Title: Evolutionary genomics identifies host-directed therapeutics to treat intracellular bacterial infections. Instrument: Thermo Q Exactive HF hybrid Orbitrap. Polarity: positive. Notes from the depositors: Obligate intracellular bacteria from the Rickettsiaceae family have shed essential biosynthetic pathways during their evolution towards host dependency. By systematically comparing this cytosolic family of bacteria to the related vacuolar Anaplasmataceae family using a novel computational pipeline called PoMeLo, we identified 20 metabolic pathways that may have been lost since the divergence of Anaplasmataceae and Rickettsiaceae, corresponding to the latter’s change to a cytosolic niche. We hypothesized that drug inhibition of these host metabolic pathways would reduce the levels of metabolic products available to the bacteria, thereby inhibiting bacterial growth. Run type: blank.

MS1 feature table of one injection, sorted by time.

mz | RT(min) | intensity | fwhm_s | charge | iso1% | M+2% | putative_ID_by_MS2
100.0757 | 3.88 | 2.9e6 | 14 | - | - | - |
102.1278 | 3.88 | 2.9e6 | 7 | - | - | - | C6H16N+
118.0651 | 3.88 | 3.5e6 | 3 | - | - | - |
100.0757 | 3.93 | 2.7e6 | 3 | - | - | - |
83.0604 | 3.93 | 1.7e6 | 5 | - | - | - |
118.0651 | 3.99 | 4.0e6 | 6 | - | - | - |
61.0398 | 3.99 | 2.0e6 | 5 | - | - | - |
61.0398 | 4.05 | 2.0e6 | 6 | - | - | - |
83.0604 | 4.05 | 1.6e6 | 8 | - | - | - |
80.0495 | 4.05 | 1.5e6 | 9 | - | - | - |
80.0495 | 4.09 | 1.4e6 | 5 | - | - | - |
83.0604 | 4.09 | 1.2e6 | 5 | - | - | - |
118.0651 | 4.10 | 3.6e6 | 6 | - | - | - |
80.0495 | 4.12 | 1.3e6 | 2 | - | - | - |
61.0398 | 4.13 | 2.0e6 | 2 | - | - | - |
83.0604 | 4.14 | 1.4e6 | 2 | - | - | - |
102.1277 | 4.16 | 3.2e6 | 15 | - | - | - |
80.0496 | 4.16 | 1.3e6 | 3 | - | - | - |
61.0398 | 4.18 | 1.8e6 | 3 | - | - | - |
118.0651 | 4.19 | 3.8e6 | 6 | - | - | - |
100.0757 | 4.23 | 2.9e6 | 18 | - | - | - |
112.1121 | 4.25 | 4.7e6 | 49 | - | - | - | C7H14N+
74.0965 | 4.25 | 3.6e6 | 45 | - | - | - |
61.0398 | 4.25 | 2.2e6 | 4 | - | - | - |
61.0398 | 4.30 | 2.0e6 | 5 | - | - | - |
60.0446 | 4.30 | 1.2e6 | 7 | - | - | - |
118.0651 | 4.32 | 3.8e6 | 8 | - | - | - |
74.0965 | 4.32 | 7.0e6 | 3 | 1 | 4 | - |
83.0604 | 4.35 | 1.6e6 | 8 | - | - | - |
118.0651 | 4.36 | 3.7e6 | 2 | - | - | - |
61.0398 | 4.36 | 2.1e6 | 3 | - | - | - |
74.0964 | 4.37 | 1.5e7 | 6 | - | - | - |
118.0651 | 4.39 | 4.0e6 | 2 | - | - | - |
102.1278 | 4.39 | 3.9e6 | 14 | - | - | - | C6H16N+
83.0604 | 4.39 | 1.6e6 | 3 | - | - | - |
132.1019 | 4.39 | 1.3e6 | 10 | - | - | - |
118.0651 | 4.46 | 3.9e6 | 5 | - | - | - |
74.0965 | 4.46 | 1.6e7 | 2 | - | - | - |
61.0398 | 4.46 | 2.1e6 | 7 | - | - | - |
83.0604 | 4.46 | 1.8e6 | 3 | - | - | - |
112.1121 | 4.48 | 5.4e6 | 14 | - | - | - | C7H14N+
102.1277 | 4.48 | 4.0e6 | 5 | - | - | - | C6H16N+
118.0651 | 4.51 | 4.1e6 | 6 | - | - | - |
61.0398 | 4.51 | 2.0e6 | 2 | - | - | - |
74.0964 | 4.52 | 1.8e7 | 5 | - | - | - |
61.0398 | 4.53 | 2.0e6 | 3 | - | - | - |
112.1121 | 4.54 | 5.5e6 | 7 | - | - | - | C7H14N+
343.2954 | 4.55 | 1.8e6 | 10 | 1 | 24 | 3 | Lauramidopropyl betaine, C19H38N2O3 [M+H]+
74.0965 | 4.57 | 2.2e7 | 3 | - | - | - |
61.0398 | 4.58 | 2.0e6 | 2 | - | - | - |
74.0964 | 4.61 | 3.6e7 | 5 | 1 | 0 | - |
61.0398 | 4.61 | 2.3e6 | 3 | - | - | - |
83.0604 | 4.61 | 1.7e6 | 4 | - | - | - |
75.0998 | 4.61 | 1.7e6 | 6 | - | - | - |
132.1019 | 4.65 | 2.1e6 | 15 | 1 | 6 | - | C6H14NO2+
100.0757 | 4.66 | 2.7e6 | 5 | - | - | - |
61.0398 | 4.66 | 2.2e6 | 6 | - | - | - |
118.0651 | 4.67 | 4.9e6 | 9 | - | - | - |
102.1277 | 4.70 | 4.7e6 | 10 | - | - | - | C6H16N+
100.1121 | 4.72 | 1.4e6 | 2 | - | - | - |
112.1121 | 4.72 | 6.4e6 | 8 | - | - | - | C7H14N+
102.1278 | 4.73 | 5.0e6 | 3 | - | - | - | C6H16N+
100.0757 | 4.73 | 2.7e6 | 3 | - | - | - |
118.1226 | 4.74 | 1.6e6 | 4 | - | - | - |
118.0651 | 4.76 | 4.0e6 | 2 | - | - | - |
83.0605 | 4.76 | 1.8e6 | 4 | - | - | - |
60.0446 | 4.76 | 1.4e6 | 6 | 1 | 5 | - |
102.1278 | 4.78 | 5.4e6 | 5 | - | - | - | C6H16N+
117.0850 | 4.81 | 1.5e7 | 3 | - | - | - |
118.1226 | 4.83 | 2.9e6 | 5 | - | - | - |
118.0651 | 4.83 | 4.7e6 | 5 | - | - | - |
100.0757 | 4.84 | 2.8e6 | 6 | - | - | - |
60.0446 | 4.85 | 1.6e6 | 7 | - | - | - |
117.0850 | 4.86 | 2.4e7 | 3 | - | - | - |
102.1278 | 4.86 | 5.7e6 | 2 | - | - | - | C6H16N+
112.1121 | 4.87 | 6.7e6 | 4 | 1 | 8 | - | C7H14N+
74.0965 | 4.88 | 4.6e6 | 4 | - | - | - |
144.9821 | 4.88 | 3.5e7 | 2 | 1 | 4 | 45 |
117.0850 | 4.88 | 2.5e7 | 3 | 1 | 4 | - |
100.0757 | 4.88 | 2.9e6 | 3 | - | - | - |
103.9556 | 4.88 | 1.3e6 | 2 | - | - | - |
100.0757 | 4.92 | 2.7e6 | 8 | - | - | - |
84.0808 | 4.93 | 1.2e6 | 5 | - | - | - |
60.0446 | 4.94 | 1.3e6 | 5 | - | - | - |
61.0398 | 4.95 | 2.2e6 | 6 | - | - | - |
118.0651 | 4.96 | 5.1e6 | 7 | - | - | - |
132.1019 | 4.99 | 1.5e6 | 6 | 1 | 8 | - |
60.0446 | 4.99 | 1.4e6 | 4 | - | - | - |
61.0398 | 5.00 | 2.2e6 | 2 | 1 | 2 | - |
84.0808 | 5.01 | 1.2e6 | 3 | - | - | - |
343.2954 | 5.02 | 2.0e6 | 3 | 1 | 24 | 3 | Lauramidopropyl betaine, C19H38N2O3 [M+H]+
102.1277 | 5.02 | 6.1e6 | 8 | - | - | - | C6H16N+
100.1121 | 5.03 | 3.7e6 | 3 | 1 | 6 | - | Cyclohexylamine, C6H13N [M+H]+
61.0398 | 5.03 | 2.1e6 | 2 | 1 | 2 | - |
84.0808 | 5.06 | 1.4e6 | 13 | - | - | - |
102.1278 | 5.07 | 5.9e6 | 10 | - | - | - | C6H16N+
100.0757 | 5.07 | 2.5e6 | 5 | - | - | - |
74.0965 | 5.08 | 3.9e6 | 3 | - | - | - |
83.0604 | 5.08 | 2.8e6 | 29 | - | - | - |
132.1019 | 5.08 | 1.4e6 | 3 | - | - | - | C6H14NO2+
112.1121 | 5.09 | 4.1e6 | 5 | - | - | - | C7H14N+
61.0398 | 5.09 | 2.2e6 | 5 | - | - | - |
60.0446 | 5.09 | 1.7e6 | 6 | - | - | - |
118.0651 | 5.11 | 4.9e6 | 15 | - | - | - |
132.1019 | 5.12 | 1.6e6 | 3 | - | - | - | C6H14NO2+
74.0965 | 5.14 | 4.3e6 | 8 | - | - | - |
113.1635 | 5.17 | 1.6e7 | 6 | 1 | 5 | - |
100.0757 | 5.17 | 2.5e6 | 4 | - | - | - |
88.1121 | 5.17 | 1.3e6 | 56 | - | - | - |
107.1258 | 5.19 | 2.1e6 | 6 | - | - | - |
104.1070 | 5.20 | 3.4e6 | 5 | 1 | 6 | - |
61.0398 | 5.21 | 2.1e6 | 8 | - | - | - |
60.0446 | 5.21 | 1.4e6 | 2 | - | - | - |
100.0757 | 5.22 | 2.8e6 | 3 | - | - | - |
530.2877 | 5.22 | 1.6e6 | 3 | 1 | 30 | - | C26H45NO8P+
61.0398 | 5.27 | 1.9e6 | 2 | - | - | - |
528.3931 | 5.27 | 1.4e6 | 4 | - | - | - |
529.3993 | 5.28 | 2.1e7 | 4 | 1 | 27 | 5 |
118.0651 | 5.29 | 4.6e6 | 6 | - | - | - |
100.0757 | 5.29 | 2.5e6 | 3 | - | - | - |
159.1128 | 5.31 | 2.9e6 | 6 | - | - | - |
100.0757 | 5.31 | 2.5e6 | 4 | - | - | - |
118.0651 | 5.33 | 4.7e6 | 3 | - | - | - |
74.0965 | 5.35 | 4.6e6 | 8 | - | - | - |
102.1278 | 5.35 | 3.6e6 | 4 | - | - | - | C6H16N+
112.1121 | 5.35 | 2.9e6 | 5 | - | - | - | C7H14N+
83.0604 | 5.35 | 2.4e6 | 3 | - | - | - |
60.0446 | 5.36 | 1.3e6 | 5 | - | - | - |
118.0652 | 5.37 | 4.5e6 | 2 | - | - | - |
61.0398 | 5.39 | 2.0e6 | 2 | - | - | - |
74.0965 | 5.41 | 4.3e6 | 3 | - | - | - |
102.1278 | 5.41 | 3.2e6 | 16 | - | - | - | C6H16N+
112.1121 | 5.41 | 2.8e6 | 5 | - | - | - | C7H14N+
118.0651 | 5.44 | 4.4e6 | 4 | - | - | - |
74.0965 | 5.45 | 4.5e6 | 21 | - | - | - |
100.0757 | 5.45 | 2.5e6 | 6 | - | - | - |
487.3525 | 5.45 | 1.3e6 | 3 | 1 | 33 | 6 |
85.1322 | 5.46 | 1.7e7 | 2 | - | - | - |
528.3931 | 5.46 | 1.3e6 | 3 | - | - | - |
529.3994 | 5.47 | 2.1e7 | 3 | 1 | 28 | 6 |
61.0398 | 5.47 | 1.9e6 | 3 | 1 | 2 | - |
118.0651 | 5.49 | 4.7e6 | 15 | - | - | - |
169.2570 | 5.50 | 1.4e6 | 2 | 1 | 6 | - |
85.1322 | 5.51 | 3.3e7 | 4 | 1 | 2 | - |
112.1121 | 5.51 | 2.4e6 | 4 | - | - | - | C7H14N+
152.0473 | 5.51 | 2.1e6 | 7 | - | - | - |
132.1020 | 5.51 | 1.3e6 | 2 | - | - | - |
132.1019 | 5.52 | 1.3e6 | 3 | - | - | - |
61.0398 | 5.54 | 2.1e6 | 4 | - | - | - |
83.0604 | 5.60 | 1.4e6 | 3 | - | - | - |
61.0398 | 5.61 | 1.8e6 | 4 | - | - | - |
90.0914 | 5.67 | 1.4e6 | 4 | 1 | 5 | - |
100.0757 | 5.68 | 2.5e6 | 16 | - | - | - |
102.1278 | 5.68 | 2.1e6 | 10 | - | - | - | C6H16N+
83.0604 | 5.68 | 1.8e6 | 4 | - | - | - |
137.1414 | 5.69 | 1.4e6 | 2 | - | - | - |
88.0757 | 5.71 | 1.3e6 | 12 | 1 | 5 | - | C4H10NO+
487.3524 | 5.73 | 1.9e6 | 3 | 1 | 26 | 5 |
112.1121 | 5.73 | 1.9e6 | 6 | - | - | - | C7H14N+
137.1415 | 5.74 | 3.0e6 | 4 | 1 | 5 | - |
100.0757 | 5.77 | 2.4e6 | 4 | - | - | - |
61.0398 | 5.80 | 1.6e6 | 1 | - | - | - |
83.0604 | 5.80 | 1.4e6 | 4 | - | - | - |
112.1121 | 5.83 | 1.6e6 | 3 | - | - | - | C7H14N+
61.0398 | 5.86 | 1.8e6 | 6 | - | - | - |
100.0757 | 5.87 | 2.4e6 | 5 | - | - | - |
83.0604 | 5.87 | 1.3e6 | 5 | - | - | - |
112.1121 | 5.99 | 1.4e6 | 7 | - | - | - | C7H14N+
102.1277 | 6.03 | 1.6e6 | 5 | - | - | - | C6H16N+
106.0863 | 6.03 | 1.5e6 | 3 | - | - | - |
61.0398 | 6.03 | 1.6e6 | 5 | - | - | - |
100.0757 | 6.06 | 2.4e6 | 11 | - | - | - |
61.0398 | 6.10 | 1.5e6 | 1 | - | - | - |
112.1121 | 6.10 | 1.3e6 | 3 | - | - | - | C7H14N+
100.0757 | 6.13 | 2.3e6 | 3 | - | - | - |
74.0964 | 6.13 | 2.1e6 | 9 | - | - | - |
61.0398 | 6.13 | 1.6e6 | 3 | - | - | - |
90.0914 | 6.16 | 1.2e6 | 4 | - | - | - | C4H12NO+
118.0651 | 6.17 | 4.3e6 | 15 | - | - | - |
60.0558 | 6.18 | 3.6e6 | 3 | - | - | - |
61.0398 | 6.19 | 1.4e6 | 3 | - | - | - |
100.0757 | 6.19 | 2.3e6 | 4 | - | - | - |
140.0897 | 6.20 | 4.2e7 | 4 | 1 | 0 | - |
60.0558 | 6.20 | 1.4e7 | 2 | - | - | - |
141.0931 | 6.21 | 3.0e6 | 4 | 1 | 2 | - |
60.0558 | 6.22 | 1.6e7 | 3 | - | - | - |
60.0558 | 6.25 | 3.4e7 | 2 | - | - | - |
60.0558 | 6.25 | 4.6e7 | 3 | 1 | 2 | - |
118.0651 | 6.25 | 4.4e6 | 19 | 1 | 9 | - |
60.0558 | 6.27 | 5.9e7 | 2 | 1 | 2 | - |
60.0558 | 6.28 | 5.1e7 | 2 | 1 | 2 | - |
100.0757 | 6.28 | 2.2e6 | 4 | - | - | - |
76.0757 | 6.33 | 3.2e6 | 4 | 1 | 4 | - |
100.0757 | 6.33 | 2.2e6 | 2 | - | - | - |
74.0964 | 6.33 | 1.8e6 | 11 | - | - | - |
61.0398 | 6.33 | 1.4e6 | 12 | - | - | - |
100.0757 | 6.35 | 2.2e6 | 3 | - | - | - |
106.0863 | 6.41 | 1.6e6 | 6 | - | - | - | C4H12NO2+
100.0757 | 6.47 | 2.1e6 | 6 | - | - | - |
118.0652 | 6.53 | 3.9e6 | 3 | - | - | - |
